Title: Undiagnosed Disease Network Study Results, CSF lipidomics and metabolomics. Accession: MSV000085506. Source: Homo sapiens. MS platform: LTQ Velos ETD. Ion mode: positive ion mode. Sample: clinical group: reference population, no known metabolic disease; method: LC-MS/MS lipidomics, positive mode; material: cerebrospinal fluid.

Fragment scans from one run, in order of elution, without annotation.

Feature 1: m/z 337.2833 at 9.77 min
262.2455 100
319.1778 32
277.1352 9
249.1402 8
291.2526 7
301.2028 7
279.1962 6
320.2100 5

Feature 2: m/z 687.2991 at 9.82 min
631.2392 100
575.1766 85
387.1514 84
331.0882 32
198.9935 31
632.2433 31
576.1797 22
687.3027 22
633.2374 18
519.1136 18

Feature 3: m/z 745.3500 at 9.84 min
687.2999 100
631.2368 89
688.3031 48
632.2418 33
689.2989 29
133.0863 25
633.2356 24
387.1507 15
575.1765 14
745.3469 12

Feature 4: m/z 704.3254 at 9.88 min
631.2376 100
575.1722 64
387.1504 42
687.3014 36
331.0878 8
198.9927 8
648.2465 6
519.1018 6
390.1506 5
330.8135 4

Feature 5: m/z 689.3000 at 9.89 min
633.2355 100
577.1723 76
389.1474 58
632.2409 28
689.2990 24
576.1780 22
333.0843 20
388.1535 17
200.9897 16
521.1093 14

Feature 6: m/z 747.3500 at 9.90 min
689.3118 100
688.3036 46
687.3200 24
739.1350 5

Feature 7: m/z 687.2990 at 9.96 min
631.2372 100
575.1746 76
387.1501 66
331.0869 24
687.3003 23
198.9928 19
519.1119 13

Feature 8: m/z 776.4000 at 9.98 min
689.3665 100
759.4709 16
687.4625 11
688.3543 9
716.2364 6
758.5589 5

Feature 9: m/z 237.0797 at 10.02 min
219.1385 100
104.1426 25
179.1510 17
195.1521 14
177.1278 11
121.1394 9
137.1700 8
111.1350 7
152.1891 5
201.1336 5

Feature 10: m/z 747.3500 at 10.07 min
689.3224 100
688.3987 38
729.6873 28
687.4510 23
739.1442 17
730.6822 10
703.2822 7
617.4902 7
689.9326 6
728.8614 6

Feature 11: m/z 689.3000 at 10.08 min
633.2354 100
577.1721 86
389.1473 69
333.0842 29
200.9896 22
632.2396 18
576.1781 18
689.2980 18
521.1095 17
388.1535 15

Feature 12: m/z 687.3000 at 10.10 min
631.2369 100
687.2997 48
575.1743 41
387.1500 32
331.0868 6
519.1112 5
198.9929 4

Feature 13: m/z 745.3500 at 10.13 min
727.4367 100
687.3455 77
728.5886 51
685.4985 25
686.7179 12
615.4172 11
684.8003 10
701.3932 10
709.5842 9
660.0961 9

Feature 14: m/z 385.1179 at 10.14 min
163.0611 100
146.0929 35
281.0520 28
181.0717 16
299.0627 15
149.0453 13
329.2077 7
328.2047 5
237.0798 5
297.0461 5

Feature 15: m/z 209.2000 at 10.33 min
191.1213 100
149.1028 43
182.2035 36
167.1345 26
139.1523 20
152.1793 20
192.1102 15
163.1804 10
151.1601 9
166.1553 6

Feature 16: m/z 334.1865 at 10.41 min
317.2770 100
299.2750 24
238.2071 9
278.2790 9
264.1814 9
224.1772 8
210.1736 7
250.2681 7
252.2641 6
198.2249 6

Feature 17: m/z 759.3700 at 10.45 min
701.3159 100
645.2515 57
759.3607 20
506.2368 17
374.2088 16
219.1752 16
505.2331 14
120.9664 10
184.0741 9
408.2602 8

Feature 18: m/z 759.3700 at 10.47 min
701.3792 100
505.2525 17
699.3186 9
506.3105 8
374.3019 7
703.3552 4

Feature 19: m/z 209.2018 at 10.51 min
191.1190 100
149.1204 32
139.1592 24
152.1587 17
151.1453 13
192.1969 12
181.2354 8
163.0752 8
124.1485 6
153.1568 6

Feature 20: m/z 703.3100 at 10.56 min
647.2499 100
563.1558 79
389.1468 63
591.1877 53
619.2186 53
646.2547 35
703.3120 33
562.1614 27
388.1532 20
333.0841 19

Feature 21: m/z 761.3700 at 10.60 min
219.1356 100
703.4175 55
743.7314 47
729.5570 40
702.4496 39
744.6320 37
688.4130 25
701.3126 23
742.8099 20
506.2772 12

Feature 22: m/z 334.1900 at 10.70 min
317.3014 100
299.2572 22
238.2122 11
224.2744 9
264.2841 8
252.2901 7
278.3148 7
316.3136 7
210.2046 6
198.0957 5

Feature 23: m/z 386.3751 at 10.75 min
386.3748 100
369.2425 67
326.3491 14
351.3387 10
327.2328 9
382.4663 9
344.7948 8
255.1453 8
340.3969 8
341.2829 8

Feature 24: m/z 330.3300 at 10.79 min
313.3356 100
312.3439 78

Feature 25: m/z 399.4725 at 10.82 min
311.2904 100
358.4144 76
299.1626 60
381.3475 19
115.0378 11
199.1576 9
255.1144 5
382.2411 4
267.1684 4

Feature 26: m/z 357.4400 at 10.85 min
339.2718 100
311.3557 33
301.3379 27
297.2347 23
209.1231 21
269.0302 21

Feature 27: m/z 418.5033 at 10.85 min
376.4567 100
377.4603 27
357.4407 9

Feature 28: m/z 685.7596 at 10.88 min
366.2688 100
685.7602 98
367.2722 6

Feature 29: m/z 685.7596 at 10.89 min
366.2466 100
595.4691 26
468.3055 24
367.2644 18
667.5235 13
668.5453 11
594.8408 8
508.2227 7
453.3423 7
524.2269 7

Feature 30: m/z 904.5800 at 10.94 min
887.6263 100
856.4648 32
800.5175 26
799.7675 6
635.3882 5
857.5851 4
385.3741 4

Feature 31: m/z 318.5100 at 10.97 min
79.1142 100
94.0868 64
224.2483 52
298.2554 47
220.2543 45
157.0275 35
238.2873 22
287.3582 20
240.2216 18
243.1660 18

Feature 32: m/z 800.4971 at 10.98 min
744.4019 100
782.4000 32
740.4575 30
715.1144 23
783.3889 15
742.4872 13
481.7629 9
663.7346 9
582.3487 8
716.0249 7

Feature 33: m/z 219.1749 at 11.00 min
201.1021 100
203.2547 81
177.1946 78
159.0340 66
161.1524 34
191.1605 28
163.1729 27
178.0308 24
149.1256 20
173.1425 19

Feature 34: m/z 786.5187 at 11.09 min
769.6038 100
768.6882 83
701.3063 78
726.4988 61
636.5467 48
350.2322 47
741.3904 41
468.0589 37
702.1531 36
568.3563 34

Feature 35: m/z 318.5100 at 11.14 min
301.1617 100
157.1000 96
300.2021 70
283.2128 60
134.0704 59
112.1237 54
315.7563 48
115.1077 47
99.0970 47
209.1591 46

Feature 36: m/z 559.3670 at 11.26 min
541.3267 100
542.4211 45
499.4094 18
501.3543 16
550.3748 13
503.2298 13
524.4092 13
523.4052 10
427.3992 8
473.9759 8

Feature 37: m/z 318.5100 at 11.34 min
300.1721 100
157.0192 78
301.1697 75
143.1725 46
110.1514 38
99.1238 26
286.3212 23
65.9200 22
183.1611 19
224.0691 19

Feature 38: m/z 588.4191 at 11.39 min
571.3565 100
570.4000 83
503.0359 52
553.3914 43
569.3394 42
529.1535 35
528.2827 28
579.8802 20
500.4613 20
530.2889 18

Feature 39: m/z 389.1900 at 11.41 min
333.0986 100
389.1869 65
277.1424 6

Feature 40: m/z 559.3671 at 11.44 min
503.2298 100
541.3943 22
542.4287 15
499.4702 6
504.2795 6
501.2547 5

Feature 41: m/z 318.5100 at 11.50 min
300.9180 100
157.1141 38
125.0449 20
254.8480 17
260.1074 11
169.1795 11
261.1634 10
283.3372 9
211.1400 8
284.3391 8

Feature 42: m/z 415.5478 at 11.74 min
115.0477 100

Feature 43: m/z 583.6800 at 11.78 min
565.3240 100
525.5274 93
547.2230 72
219.2718 71
566.3544 67
523.3835 53
524.6645 46
453.2746 32
498.9856 30
509.2741 27

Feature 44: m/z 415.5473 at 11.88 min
115.0253 100

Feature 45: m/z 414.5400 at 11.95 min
115.0864 100
146.1036 9
114.1213 4

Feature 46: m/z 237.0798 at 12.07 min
219.0878 100
104.0813 32
179.1221 23
177.0715 18
220.1276 15
191.1979 12
195.1411 12
201.1433 11
138.1526 9
208.9724 9

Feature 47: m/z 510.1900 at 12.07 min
237.0802 100
239.0767 80
238.0807 36

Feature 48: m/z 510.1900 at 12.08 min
461.1078 100
237.0811 12
239.0551 11
238.0928 5

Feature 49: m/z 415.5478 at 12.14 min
115.0868 100

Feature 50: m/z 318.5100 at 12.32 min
301.1388 100
157.0922 26
300.2939 20
95.1063 14
99.0617 12
169.0964 11
283.1457 11
101.0499 9
263.0875 8
115.1296 7

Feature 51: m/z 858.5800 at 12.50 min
840.5897 100
721.6429 86
781.8544 77
841.4340 52
826.6232 43
814.2744 41
781.2383 40
661.5314 36
773.1813 32
828.5048 30

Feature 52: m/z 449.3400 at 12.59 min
431.2813 100
389.0999 34
432.2776 28
291.2220 20
413.3946 19
142.1824 19
361.2222 16
141.1705 15
290.2403 15
375.2260 13

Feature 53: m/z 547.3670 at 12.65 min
530.3965 100
529.4206 56
487.1967 24
489.1777 20
210.2130 19
184.0486 9
473.4167 8
463.1557 8
511.2120 8
465.1499 7

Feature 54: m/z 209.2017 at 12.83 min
191.1848 100
149.0294 38
167.0753 32
139.1194 18
152.1626 17
151.0986 16
192.1413 16
121.1271 6
113.1540 5

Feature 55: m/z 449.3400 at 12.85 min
449.3438 100
431.2203 55
389.1789 19
391.2790 17
432.1782 14
413.3257 12
291.1963 12
393.2217 9
141.1104 8
319.1805 8

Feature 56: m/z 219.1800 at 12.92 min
163.0997 100
201.0988 65
177.1409 31
159.0672 27
203.1755 25
57.0742 18
191.1330 15
173.1520 14
149.1774 8
135.1684 7

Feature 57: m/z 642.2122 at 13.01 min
355.0701 100
237.0801 48
341.0169 21
281.0539 19
255.2345 17
133.0865 14
544.6703 14
263.0043 13
212.0588 12
635.8427 12

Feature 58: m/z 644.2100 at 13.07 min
595.0920 100
373.1147 27
627.5989 21
609.2490 16
447.1764 15
371.1563 13
594.1686 12
372.1449 11
355.1397 9
223.0903 9

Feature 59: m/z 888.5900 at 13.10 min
800.5908 100
857.6747 34
801.5273 16
856.6244 12
799.9697 12
803.2405 9
870.1298 6
524.2446 6
852.4429 5

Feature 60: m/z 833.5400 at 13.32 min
298.9677 100
533.2651 93
489.1721 77
689.4821 66
816.5941 51
607.3591 49
815.5059 48
625.3867 44
591.4921 43
581.0933 38

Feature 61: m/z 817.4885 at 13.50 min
283.0086 100
535.4711 29
557.4910 27
575.4452 6

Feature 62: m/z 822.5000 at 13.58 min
586.3433 100
604.3301 45
766.4753 32
368.1111 21
386.1255 15
382.0690 10
325.2346 5
588.3110 4
765.5056 4

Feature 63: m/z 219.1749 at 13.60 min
219.1731 100
201.1563 37
159.0999 18
177.2082 15
203.1813 11
191.2148 7
161.2071 5
173.2050 5
175.0876 4
157.1001 2

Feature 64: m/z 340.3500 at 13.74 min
322.3551 100
323.3477 99
304.3486 53
305.3413 50
227.2795 5
303.3599 5
213.2094 4
269.2820 4

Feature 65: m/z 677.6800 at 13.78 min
339.3512 100
338.3705 52
340.3517 50

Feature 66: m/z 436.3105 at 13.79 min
376.2899 100
436.3116 86
394.3006 18

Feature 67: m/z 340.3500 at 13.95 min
323.3505 100
305.3284 37
322.2956 13
242.2963 5
209.1756 4

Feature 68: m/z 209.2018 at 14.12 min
209.2019 100
191.1103 74
149.0839 50
167.0116 41
182.2254 35
152.1625 17
151.1219 10
123.0785 6
135.0684 6
192.1784 5

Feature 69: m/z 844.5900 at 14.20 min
788.4898 100
626.3647 65
826.3794 58
408.3573 57
759.1602 57
644.3417 26
785.2250 26
627.2748 22
731.1746 19
700.4720 18

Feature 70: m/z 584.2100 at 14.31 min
237.0803 100
239.0770 51
238.0810 30
311.0995 6
313.0968 5

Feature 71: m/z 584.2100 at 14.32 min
535.1619 100
237.0837 15
534.3079 10
239.0624 10
238.0491 5
373.1152 4

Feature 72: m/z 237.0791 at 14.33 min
219.1317 100
104.1284 50
179.1765 30
195.0669 15
191.1021 15
123.1348 9
138.1810 8
220.0727 7
196.0246 5
193.2116 4

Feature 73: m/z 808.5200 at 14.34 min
808.5164 100
370.1750 12
371.1781 12
589.3459 10
590.3489 8
152.0072 7
372.1809 4
241.1570 3
219.1751 3
588.3430 3

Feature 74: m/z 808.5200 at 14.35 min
589.3456 100
590.3051 99
370.1592 43
371.1417 43
588.3182 28
372.1386 18
242.1434 6
241.0732 6

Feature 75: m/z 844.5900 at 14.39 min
785.2720 100
786.9612 70
784.2740 69
825.1139 54
826.6434 39
763.1784 39
809.2288 37
759.4983 36
782.9138 33
532.3315 29

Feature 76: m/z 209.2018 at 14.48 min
191.0597 100
182.1373 42
148.9987 42
167.0321 39
139.1612 27
192.1177 10
153.1982 9
124.1220 7
151.0983 7
121.1281 6

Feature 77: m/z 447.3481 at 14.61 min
141.0917 100
308.1617 92
290.0978 88
142.1242 61
289.0495 57
307.1563 50
85.0951 45
99.1076 30
86.0974 14
431.1545 11

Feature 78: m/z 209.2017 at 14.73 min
191.1100 100
149.0101 56
167.1160 46
182.1785 34
192.2177 15
100.1272 11
153.1812 8
163.2064 8
113.1231 7
124.0853 6

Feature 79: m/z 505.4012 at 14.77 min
496.8475 100
487.3788 45
488.3257 44
445.2727 29
497.4675 29
469.4997 14
447.1710 13
420.2238 11
461.1063 11
486.7734 11

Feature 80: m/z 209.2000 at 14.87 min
209.2011 100
191.1257 85
167.0329 38
182.2045 37
149.0749 37
192.2234 12
151.1531 9
153.1737 9
163.1863 7
177.1973 4

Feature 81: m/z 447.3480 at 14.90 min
141.0933 100
290.1220 80
308.1579 66
289.1615 57
142.1267 56
307.1699 44
99.0909 25
86.0960 11
149.0515 6
83.0752 6

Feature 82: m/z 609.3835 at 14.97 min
591.3068 100
475.3476 91
419.1470 79
549.3044 67
592.4271 48
551.1767 32
553.2526 31
548.5918 30
565.2242 21
590.1553 21

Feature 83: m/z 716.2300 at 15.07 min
355.0708 100
237.0799 49
341.0187 38
429.0897 32
359.0295 21
281.0520 17
371.1024 15
223.0643 11
299.0631 10
285.0107 8

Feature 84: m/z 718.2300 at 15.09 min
357.0692 100
355.0710 91
237.0799 67
356.0704 53
431.0889 41
343.0152 35
341.0189 34
239.0767 24
359.0301 21
361.0299 20

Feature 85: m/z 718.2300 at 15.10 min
669.0144 100
683.1393 39
431.0710 28
447.0817 22
429.1432 13
445.0931 11
430.0895 9
653.1252 8
446.0834 7
373.1159 7

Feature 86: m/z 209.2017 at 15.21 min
191.0667 100
149.0258 51
167.0685 40
182.2158 37
152.1570 21
151.1373 12
100.1382 10
192.0654 8
166.1802 8
124.1307 6

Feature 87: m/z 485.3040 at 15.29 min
181.0847 100
195.1004 98
425.1798 97
256.2650 91
353.1898 88
123.0423 81
223.0943 79
295.1572 62
209.0800 57
164.9202 54

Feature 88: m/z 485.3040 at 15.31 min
467.2934 100
425.1349 69
427.2042 38
411.2295 28
468.3193 27
426.2006 24
355.1670 22
359.2296 22
353.0938 21
424.3797 18

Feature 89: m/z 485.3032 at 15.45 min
485.2974 100
467.1109 27
425.2933 12
427.2262 8
424.6568 8
468.2420 7
359.1513 6
411.2791 6
475.9714 6
397.1386 6

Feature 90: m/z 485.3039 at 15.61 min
330.1782 100
181.0838 65
425.1817 65
164.9220 59
344.1935 54
343.1908 53
195.0995 50
123.0415 47
329.1718 46
425.2494 42

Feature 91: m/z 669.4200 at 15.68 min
611.3419 100
651.3693 42
606.1738 22
609.3410 22
539.2257 21
618.9542 19
613.3410 18
625.2740 17
634.1990 16
565.3737 14

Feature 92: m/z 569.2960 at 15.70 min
457.1706 100
401.1077 18
513.2332 15

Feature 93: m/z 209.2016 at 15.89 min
209.1978 100
191.1193 72
149.0817 39
167.0594 34
182.1709 29
152.1469 17
192.2236 11
181.1839 9
113.0767 7
135.1341 7

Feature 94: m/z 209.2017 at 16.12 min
209.2036 100
191.0521 87
182.2363 48
149.0545 44
167.0668 32
139.1293 24
152.1229 18
151.0709 12
192.2200 10
135.0868 9

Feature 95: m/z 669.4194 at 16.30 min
611.3134 100
651.3336 13
609.2675 7
631.3849 6
625.2436 6
539.2943 6
439.3235 6
633.6583 5

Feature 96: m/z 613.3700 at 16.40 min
501.2477 100
500.2444 48
557.3097 27
445.1846 10
444.1817 8
556.3077 6
499.2411 5

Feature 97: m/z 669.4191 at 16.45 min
611.3015 100
609.3066 34
651.4462 26
633.3856 24
613.2320 20
625.2379 15
283.3096 14
652.5585 13
209.0626 10
630.7639 8

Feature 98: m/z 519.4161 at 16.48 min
501.4323 100
461.2569 58
459.3479 33
502.2611 26
431.3500 18
311.3260 17
434.0620 16
474.9432 14
476.5837 14
484.3031 14

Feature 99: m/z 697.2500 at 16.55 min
679.5801 100
638.3929 68
637.1561 55
680.5338 53
612.1063 48
609.1811 47
661.3796 37
639.3670 36
567.1736 31
613.1906 28

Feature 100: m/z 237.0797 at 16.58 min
219.1921 100
177.1741 28
179.1305 24
191.1212 17
201.1599 16
195.1303 14
152.1346 13
220.1794 11
138.1816 11
109.0796 10

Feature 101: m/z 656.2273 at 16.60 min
607.1452 100
237.0381 15
606.5232 11

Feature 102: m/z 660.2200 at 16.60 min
239.0767 100
237.0801 98
238.0806 50
240.0776 22
241.0731 13
313.0960 8
163.0607 6

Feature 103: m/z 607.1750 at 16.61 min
163.0610 100
237.0802 55
281.0521 29
311.0989 22
149.0453 17
225.0437 17
299.0627 16
181.0717 16
495.2677 10
221.0852 8

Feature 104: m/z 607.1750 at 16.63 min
237.0384 100
385.1265 92
311.1016 91
163.1346 76
551.3554 43
589.3690 14
549.2266 8
547.3944 8
133.0471 7
181.0907 7

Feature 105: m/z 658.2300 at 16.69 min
237.0800 100
239.0764 42
238.0809 32
163.0605 7
311.0982 6
313.0967 5

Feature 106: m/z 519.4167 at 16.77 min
501.3653 100
461.0801 55
459.3345 42
502.3298 42
445.2383 24
327.2212 22
457.3281 17
483.2662 16
387.1615 15
510.8466 14

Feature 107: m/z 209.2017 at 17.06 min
191.1009 100
149.1215 63
182.2028 60
166.9926 54
139.0974 34
152.1353 22
192.2408 20
100.1261 20
163.2021 7
121.1214 7

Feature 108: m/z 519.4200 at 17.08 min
501.3288 100
459.1043 59
461.2010 57
502.3771 46
435.1061 25
483.2425 24
434.1327 20
445.1978 18
513.3816 16
443.4010 16

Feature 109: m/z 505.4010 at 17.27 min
505.4062 100
496.8718 50
487.3132 44
497.5352 30
488.4024 27
445.1478 17
447.1407 16
431.1391 12
461.1774 8
417.3467 7

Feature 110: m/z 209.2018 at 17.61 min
191.1701 100
149.1625 77
167.1006 49
151.1990 13
163.1403 12
135.1797 7
113.1378 4

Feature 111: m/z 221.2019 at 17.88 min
203.1635 100
204.0915 38
161.0987 19
163.2087 19
177.1475 14
133.1707 12
162.1087 11
193.1600 8
125.1216 7
165.1306 6

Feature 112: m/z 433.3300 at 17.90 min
289.0901 100
275.0994 89
141.1359 75
127.0706 62
85.1017 43
293.1959 29
415.2623 21
307.1794 18
148.9933 17
99.1230 17

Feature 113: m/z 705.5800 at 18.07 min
184.0738 100
185.0773 28
186.0781 11

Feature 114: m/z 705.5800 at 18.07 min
184.0242 100
185.0023 27
687.5522 11
186.1227 10
686.6649 4

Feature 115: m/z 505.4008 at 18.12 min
497.1302 100
505.4080 83
487.4594 40
488.4244 32
447.1329 9
445.3214 9
499.8528 6
375.1267 5
469.3408 5
428.2947 4

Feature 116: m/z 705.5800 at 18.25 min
184.0738 100
185.0774 26
186.0780 11

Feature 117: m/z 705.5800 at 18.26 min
184.0405 100
185.0280 29
687.5542 12
186.0304 10

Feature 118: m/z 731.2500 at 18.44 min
184.0740 100
237.0803 55
238.0810 24
185.0775 16
